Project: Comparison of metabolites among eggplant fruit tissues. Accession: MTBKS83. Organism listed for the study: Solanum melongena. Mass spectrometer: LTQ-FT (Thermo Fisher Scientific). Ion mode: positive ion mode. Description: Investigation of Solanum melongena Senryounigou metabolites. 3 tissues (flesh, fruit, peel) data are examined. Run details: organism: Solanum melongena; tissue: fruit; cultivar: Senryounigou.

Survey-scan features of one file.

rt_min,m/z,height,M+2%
22.05,568.325,2.6e3,-
22.05,541.281,1.7e3,-
22.09,517.108,3.0e3,-
22.09,517.098,2.5e3,-
22.09,266.232,1.8e3,-
22.13,258.563,2.4e3,-
22.13,380.022,1.2e3,-
22.13,625.249,1.0e3,-
22.16,576.380,3.0e3,-
22.16,885.334,2.8e3,-
22.16,378.041,2.8e3,-
22.16,380.038,1.6e3,-
22.16,884.732,1.5e3,-
22.19,610.234,1.3e3,-
22.19,626.279,1.1e3,-
22.22,1141.658,1.8e3,-
22.26,188.017,1.0e3,-
22.30,540.612,2.7e3,-
22.34,949.340,2.3e3,-
22.34,1118.775,1.8e3,-
22.34,609.243,1.1e3,-
22.38,810.326,1.3e3,-
22.38,610.296,1.3e3,-
22.42,378.021,1.9e3,-
22.42,235.184,1.8e3,-
22.42,1119.690,1.6e3,-
22.50,469.354,2.4e3,-
22.50,810.942,1.5e3,-
22.53,1082.618,2.9e3,-
22.53,1118.653,2.3e3,-
22.53,304.641,1.9e3,-
22.56,811.919,3.4e3,-
22.56,868.703,3.1e3,-
22.56,609.229,2.0e3,-
22.56,378.048,1.8e3,-
22.56,610.259,1.8e3,-
22.59,378.043,2.8e3,-
22.59,249.206,2.6e3,-
22.59,1101.615,2.3e3,-
22.59,235.173,2.2e3,-
22.59,376.054,2.0e3,-
22.59,810.459,1.9e3,-
22.62,540.947,3.2e3,-
22.72,235.176,2.5e3,-
22.72,1118.775,2.2e3,-
22.72,378.016,2.1e3,-
22.75,1031.881,3.5e3,-
22.75,1031.201,3.2e3,-
22.75,515.811,3.0e3,-
22.75,1031.844,2.8e3,-
22.75,266.232,2.6e3,-
22.75,1066.657,2.4e3,-
22.75,1032.157,2.4e3,-
22.75,1066.627,2.0e3,-
22.75,343.863,2.0e3,-
22.78,343.845,3.4e3,-
22.78,343.855,3.0e3,-
22.78,1032.119,2.9e3,-
22.78,343.840,2.7e3,-
22.78,376.019,2.6e3,-
22.78,1031.168,2.5e3,-
22.78,257.885,2.5e3,-
22.78,257.883,2.4e3,-
22.78,1066.468,2.4e3,-
22.78,1033.351,2.4e3,-
22.78,343.859,2.3e3,-
22.78,1031.904,2.3e3,-
22.78,1031.098,2.2e3,-
22.78,1032.877,1.9e3,-
22.78,343.826,1.9e3,-
22.78,577.374,1.6e3,-
22.78,1031.072,1.4e3,-
22.81,378.039,3.1e3,-
22.81,1031.859,2.4e3,-
22.81,377.041,1.8e3,-
22.81,885.507,1.4e3,-
22.84,378.015,2.2e3,-
22.84,376.032,2.2e3,-
22.84,378.029,2.0e3,-
22.84,1101.537,2.0e3,-
22.87,1119.692,2.5e3,-
22.91,609.242,1.5e3,-
22.95,1119.780,1.9e3,-
22.95,810.325,1.3e3,-
22.95,810.895,1.3e3,-
22.99,1118.812,2.0e3,-
22.99,1101.786,1.7e3,-
22.99,380.038,1.3e3,-
23.08,609.229,2.0e3,-
23.08,304.634,1.5e3,-
23.12,391.284,2.2e3,-
23.12,810.393,2.1e3,-
23.12,551.854,1.7e3,-
23.12,1102.753,1.3e3,-
23.16,198.186,2.6e3,-
23.16,957.487,2.2e3,-
23.16,1139.701,1.4e3,-
23.16,1123.708,1.2e3,-
23.16,1139.614,1.2e3,-
23.16,1139.744,1.1e3,-
23.19,477.225,3.3e3,-
23.19,1494.893,3.1e3,-
23.19,477.713,2.9e3,-
23.19,955.286,2.2e3,-
23.19,957.552,1.9e3,-
23.19,380.023,1.6e3,-
23.19,198.185,1.4e3,-
23.19,379.030,1.2e3,-
23.19,811.330,1.2e3,-
23.19,811.378,1.0e3,-
23.19,304.647,9.7e2,-
23.22,1125.681,1.5e3,-
23.22,376.053,1.2e3,-
23.25,626.278,1.5e3,-
23.29,469.354,2.5e3,-
23.38,1117.248,1.9e3,-
23.38,1117.796,1.7e3,-
23.38,391.286,1.2e3,-
23.41,558.796,3.2e3,-
23.41,1119.016,3.0e3,-
23.41,558.733,2.5e3,-
23.41,378.016,2.4e3,-
23.41,1134.572,2.3e3,-
23.41,380.042,1.9e3,-
23.41,1118.327,1.8e3,-
23.41,1117.155,1.8e3,-
23.41,1117.109,1.4e3,-
23.41,1118.908,1.4e3,-
23.41,382.029,1.1e3,-
23.45,1152.635,2.7e3,-
23.45,558.778,2.6e3,-
23.45,1152.674,2.6e3,-
23.45,1102.580,1.1e3,-
23.45,1103.754,1.1e3,-
23.45,1140.618,7.6e2,-
23.49,236.184,2.3e3,-
23.54,540.946,2.9e3,-
23.54,235.186,1.2e3,-
23.63,610.246,1.1e3,-
23.63,1013.366,1.1e3,-
23.63,188.018,6.3e2,-
23.67,376.019,2.3e3,-
23.67,188.017,1.1e3,-
23.67,811.398,8.5e2,-
23.72,1123.706,1.9e3,-
23.72,381.036,1.9e3,-
23.72,1102.610,1.4e3,-
23.76,541.281,2.0e3,-
23.76,470.357,9.4e2,-
23.76,1124.745,9.1e2,-
23.76,610.233,8.9e2,-
23.80,1045.484,1.8e3,-
23.85,1121.733,1.0e3,-
23.85,117.589,7.7e2,-
23.89,609.242,1.2e3,-
23.89,1118.857,1.2e3,-
23.89,235.189,5.6e2,-
23.93,551.352,2.4e3,-
23.93,1123.590,7.8e2,-
23.93,625.262,7.3e2,-
23.93,550.829,7.3e2,-
23.93,304.647,5.6e2,-
23.98,378.016,2.3e3,-
23.98,810.895,1.6e3,-
23.98,1146.757,1.1e3,-
24.02,236.179,8.2e2,-
24.02,540.592,7.1e2,-
24.06,1119.639,1.3e3,-
24.06,266.233,1.2e3,-
24.06,1140.619,1.2e3,-
24.06,391.288,9.3e2,-
24.10,551.330,7.6e2,-
24.15,1104.709,1.2e3,-
24.15,609.321,8.4e2,-
24.15,625.291,6.8e2,-
24.19,1015.382,1.8e3,-
24.19,625.249,8.6e2,-
24.28,611.287,9.9e2,-
24.28,377.030,8.7e2,-
24.32,249.206,1.6e3,-
24.32,626.280,1.0e3,-
24.37,235.186,9.8e2,-
24.41,378.016,2.2e3,-
24.41,235.176,2.2e3,-
24.41,810.348,1.3e3,-
24.41,810.482,9.2e2,-
24.41,610.298,8.7e2,-
24.41,235.168,5.3e2,-
24.45,1131.562,2.3e3,-
24.45,561.353,1.9e3,-
24.45,811.444,1.3e3,-
24.45,309.998,9.3e2,-
24.45,540.592,7.7e2,-
24.49,1119.779,1.6e3,-
24.49,811.353,7.8e2,-
24.59,378.016,2.2e3,-
24.59,559.342,8.0e2,-
24.59,224.184,7.6e2,-
24.63,811.328,6.6e2,-
24.63,379.029,6.3e2,-
